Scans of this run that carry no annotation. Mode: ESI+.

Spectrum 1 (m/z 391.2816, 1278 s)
149.000 = 902, 167.005 = 170, 195.164 = 61,
251.059 = 27, 261.016 = 182, 279.117 = 999,
345.315 = 22, 373.301 = 89

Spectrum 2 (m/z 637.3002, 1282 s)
184.072 = 43, 337.021 = 78, 393.084 = 172,
469.114 = 59, 525.176 = 424, 581.239 = 999,
637.301 = 121

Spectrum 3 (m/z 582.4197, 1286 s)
283.269 = 71, 501.341 = 64, 519.467 = 185,
524.436 = 417, 525.318 = 171, 526.242 = 999,
527.232 = 126, 537.484 = 181, 564.440 = 190,
565.434 = 308

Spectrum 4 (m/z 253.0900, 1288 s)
169.081 = 83, 193.147 = 112, 194.197 = 87,
195.013 = 433, 197.164 = 94, 207.151 = 106,
211.009 = 721, 217.150 = 224, 225.238 = 77,
235.133 = 999

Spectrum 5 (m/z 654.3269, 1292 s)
283.242 = 44, 469.505 = 62, 546.453 = 89,
591.596 = 80, 596.404 = 39, 598.349 = 41,
609.506 = 117, 635.891 = 44, 636.749 = 170,
637.374 = 999

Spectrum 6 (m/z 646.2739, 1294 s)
104.106 = 396, 185.097 = 999, 226.013 = 398,
288.976 = 148, 305.978 = 289, 346.009 = 53,
485.260 = 141, 506.357 = 250, 602.431 = 216,
646.273 = 323

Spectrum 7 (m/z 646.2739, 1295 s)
225.965 = 122, 305.980 = 35, 506.413 = 107,
587.439 = 26, 602.481 = 999, 627.615 = 21,
628.341 = 188, 629.321 = 44

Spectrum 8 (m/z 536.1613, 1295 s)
149.044 = 641, 167.054 = 158, 221.083 = 133,
281.049 = 755, 299.060 = 999, 326.964 = 94,
344.974 = 370, 359.026 = 134, 415.034 = 190,
417.855 = 137

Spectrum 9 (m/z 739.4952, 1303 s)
170.084 = 25, 219.146 = 305, 303.151 = 138,
521.394 = 999, 522.479 = 29, 721.575 = 91

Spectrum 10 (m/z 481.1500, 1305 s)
99.026 = 212, 112.999 = 96, 117.036 = 49,
181.007 = 59, 211.017 = 894, 215.081 = 121,
229.028 = 999, 274.989 = 594, 425.092 = 89,
481.154 = 172

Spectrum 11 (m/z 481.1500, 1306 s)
210.964 = 230, 228.992 = 697, 274.944 = 999,
309.036 = 103, 369.182 = 115, 387.106 = 36,
425.090 = 851, 435.382 = 57, 436.362 = 42,
463.355 = 75

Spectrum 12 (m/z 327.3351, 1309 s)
174.916 = 93, 250.946 = 999, 251.864 = 49,
253.179 = 86, 267.203 = 153, 281.156 = 29,
282.259 = 59, 285.208 = 58, 291.209 = 47,
309.297 = 142

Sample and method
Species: Mus musculus
Instrument: LTQ Orbitrap Velos
Method: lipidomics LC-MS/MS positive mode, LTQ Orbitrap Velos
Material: lung
Treatment: mock infection (PBS)
Time: 2 days
Project: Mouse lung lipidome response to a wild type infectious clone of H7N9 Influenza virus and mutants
